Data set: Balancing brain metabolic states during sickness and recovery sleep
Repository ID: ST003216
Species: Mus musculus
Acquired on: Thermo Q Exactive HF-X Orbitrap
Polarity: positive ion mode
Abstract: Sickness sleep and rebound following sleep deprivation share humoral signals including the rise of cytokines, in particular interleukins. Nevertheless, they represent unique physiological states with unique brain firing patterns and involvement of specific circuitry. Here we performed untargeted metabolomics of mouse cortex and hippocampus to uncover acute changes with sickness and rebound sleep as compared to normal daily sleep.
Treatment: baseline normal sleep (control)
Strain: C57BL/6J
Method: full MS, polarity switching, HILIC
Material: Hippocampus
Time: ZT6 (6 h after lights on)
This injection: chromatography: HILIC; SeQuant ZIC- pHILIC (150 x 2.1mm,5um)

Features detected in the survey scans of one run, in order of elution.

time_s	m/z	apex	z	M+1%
956	604.7716	3.6e5	-	-
956	647.8359	3.2e5	-	-
956	662.8268	3.0e5	-	-
956	658.8268	3.0e5	-	-
956	742.8094	2.9e5	-	-
957	498.8078	4.5e5	-	-
957	472.8265	3.2e5	-	-
957	700.8179	3.0e5	-	-
957	669.8176	2.8e5	-	-
957	852.7727	2.7e5	-	-
958	636.7910	5.5e5	-	-
958	654.8274	4.8e5	-	-
958	442.8996	3.6e5	-	-
958	212.0323	3.3e5	-	-
958	689.8266	2.9e5	-	-
958	750.7543	2.7e5	-	-
959	135.1012	3.9e6	-	-
959	274.9353	2.5e6	-	-
959	552.8090	2.3e6	1	6
959	318.8992	2.2e6	-	-
959	105.0421	2.1e6	-	-
959	296.9173	2.1e6	-	-
959	106.9713	1.7e6	-	-
959	208.9380	1.7e6	-	-
959	358.9174	1.3e6	-	-
959	212.9353	9.7e5	-	-
959	261.9609	9.1e5	-	-
959	592.8013	8.7e5	-	-
959	252.9276	7.3e5	-	-
959	570.8454	6.7e5	-	-
959	716.8273	6.7e5	-	-
959	486.8632	6.7e5	-	-
959	530.8272	6.5e5	-	-
959	464.8815	5.5e5	-	-
959	358.8914	3.7e5	-	-
959	147.9978	3.5e5	-	-
959	738.8092	3.0e5	-	-
959	413.8591	2.7e5	-	-
959	837.7820	2.6e5	-	-
961	380.8734	4.7e6	1	4
961	446.8450	4.3e6	1	6
961	234.0765	2.5e6	1	9
961	486.8375	2.3e6	-	-
961	380.8992	1.2e6	-	-
961	424.8631	9.7e5	-	-
961	658.7728	8.0e5	-	-
961	632.8455	5.9e5	-	-
961	508.8453	5.4e5	-	-
961	157.0832	5.2e5	-	-
961	592.8271	5.1e5	-	-
961	676.8093	5.0e5	-	-
961	614.8090	4.2e5	-	-
961	674.8364	3.7e5	-	-
961	698.7909	3.6e5	-	-
961	720.7729	3.1e5	-	-
961	711.8087	3.1e5	-	-
961	696.8183	3.1e5	-	-
961	694.8458	3.0e5	-	-
961	698.7655	2.9e5	-	-
961	581.8362	2.6e5	-	-
961	884.7917	2.6e5	-	-
962	526.8818	1.1e6	-	-
962	402.8812	7.6e5	-	-
962	548.8636	6.3e5	-	-
962	663.8456	4.4e5	-	-
962	621.8544	3.9e5	-	-
962	610.8638	3.8e5	-	-
962	800.8097	3.6e5	-	-
962	601.8455	3.1e5	-	-
962	393.8631	2.9e5	-	-
962	579.8633	2.8e5	-	-
962	590.8545	2.7e5	-	-
962	435.8541	2.6e5	-	-
963	128.9561	7.3e5	-	-
963	128.9646	6.3e5	-	-
963	466.8412	2.7e5	-	-
964	128.9574	3.6e5	-	-
965	502.8115	5.8e5	-	-
965	568.7827	5.1e5	-	-
965	608.7758	2.8e5	-	-
966	290.8833	2.5e6	-	-
966	356.8549	1.7e6	-	-
966	396.8472	1.2e6	-	-
966	462.8189	1.0e6	-	-
966	84.9111	9.6e5	-	-
966	408.8179	5.4e5	-	-
966	334.8729	4.9e5	-	-
966	312.8911	4.6e5	-	-
966	448.8102	4.1e5	-	-
966	86.9085	3.8e5	-	-
966	224.9118	3.1e5	-	-
966	440.8370	3.0e5	-	-
967	184.9196	4.5e6	-	-
967	250.8910	3.7e6	-	-
967	94.9294	2.5e6	-	-
967	280.8721	1.5e6	-	-
967	302.8539	9.1e5	-	-
967	412.8211	7.4e5	-	-
967	478.7928	6.8e5	-	-
967	342.8463	6.2e5	-	-
967	146.1649	4.6e5	-	-
967	290.9092	3.5e5	-	-
967	228.9092	3.4e5	-	-
967	584.7567	3.2e5	-	-
967	186.9177	3.2e5	-	-
968	266.8649	2.5e6	-	-
968	200.8934	2.5e6	-	-
968	258.8903	2.2e6	-	-
968	306.8572	1.6e6	-	-
968	372.8286	9.7e5	-	-
968	318.8277	5.8e5	-	-
968	428.7952	5.3e5	-	-
968	358.8200	4.7e5	-	-
968	328.8650	4.3e5	-	-
968	350.8468	3.2e5	-	-
968	268.8630	3.1e5	-	-
970	236.9085	3.9e6	-	-
970	96.9275	1.7e6	-	-
970	322.8310	1.2e6	-	-
970	296.8460	1.2e6	-	-
970	122.9452	8.4e5	-	-
970	388.8026	6.8e5	-	-
970	176.9734	5.4e5	-	-
970	202.8915	3.8e5	-	-
970	444.7690	3.8e5	-	-
970	374.7942	3.1e5	-	-
971	282.8387	2.9e6	-	-
971	274.8641	1.9e6	-	-
971	338.8050	1.1e6	-	-
971	404.7766	6.7e5	-	-
971	334.8016	6.3e5	-	-
971	80.9536	6.1e5	-	-
971	284.8369	4.8e5	-	-
971	344.8390	4.0e5	-	-
971	382.7946	3.4e5	-	-
971	542.6887	3.3e5	-	-
971	306.8831	3.2e5	-	-
971	340.8031	3.0e5	-	-
972	312.8198	9.9e5	-	-
972	420.7505	7.8e5	-	-
972	322.8570	7.7e5	-	-
972	476.7170	3.3e5	-	-
972	390.7680	3.1e5	-	-
972	606.7510	2.8e5	-	-
973	216.8673	3.6e6	-	-
973	298.8126	3.2e6	-	-
973	354.7788	1.4e6	-	-
973	300.8108	9.1e5	-	-
973	218.8654	6.8e5	-	-
973	360.8127	5.9e5	-	-
973	260.8569	4.7e5	-	-
973	350.7756	4.6e5	-	-
973	176.8695	3.9e5	-	-
973	460.7687	3.0e5	-	-
973	522.7690	2.8e5	-	-
973	660.6805	2.6e5	-	-
974	436.7244	9.1e5	-	-
974	177.8781	6.8e5	-	-
974	176.8938	4.7e5	-	-
974	622.7251	4.4e5	-	-
974	438.7223	4.4e5	-	-
974	356.7770	4.2e5	-	-
974	398.7686	3.6e5	-	-
974	406.7418	2.8e5	-	-
974	560.7253	2.7e5	-	-
975	574.6361	4.5e5	-	-
975	492.6908	2.9e5	-	-
976	79.9895	5.8e6	1	2
976	514.6986	6.1e5	-	-
976	176.8714	3.9e5	-	-
976	173.0571	3.3e5	-	-
976	240.8731	2.8e5	-	-
977	338.8310	3.7e6	1	4
977	376.7867	2.0e6	-	-
977	276.8308	1.8e6	-	-
977	438.7869	1.7e6	-	-
977	140.9173	1.0e6	-	-
977	243.9800	9.0e5	-	-
977	538.7430	7.2e5	-	-
977	576.6988	6.2e5	1	38
977	416.7404	4.6e5	-	-
977	232.0399	4.6e5	-	-
977	478.7407	3.9e5	-	-
977	318.7828	3.8e5	-	-
977	592.6080	3.5e5	-	-
977	738.6551	3.2e5	-	-
979	290.8380	4.5e6	-	-
979	232.8412	4.4e6	-	-
979	370.7528	2.8e6	-	-
979	452.6982	1.5e6	-	-
979	238.8751	1.3e6	-	-
979	638.6989	1.2e6	1	14
979	180.8711	1.2e6	-	-
979	234.8393	1.2e6	-	-
979	372.7508	1.1e6	-	-
979	476.7427	1.0e6	-	-
979	454.6961	8.1e5	-	-
979	378.7848	7.0e5	-	-
979	508.6648	6.7e5	-	-
979	590.6099	6.2e5	-	-
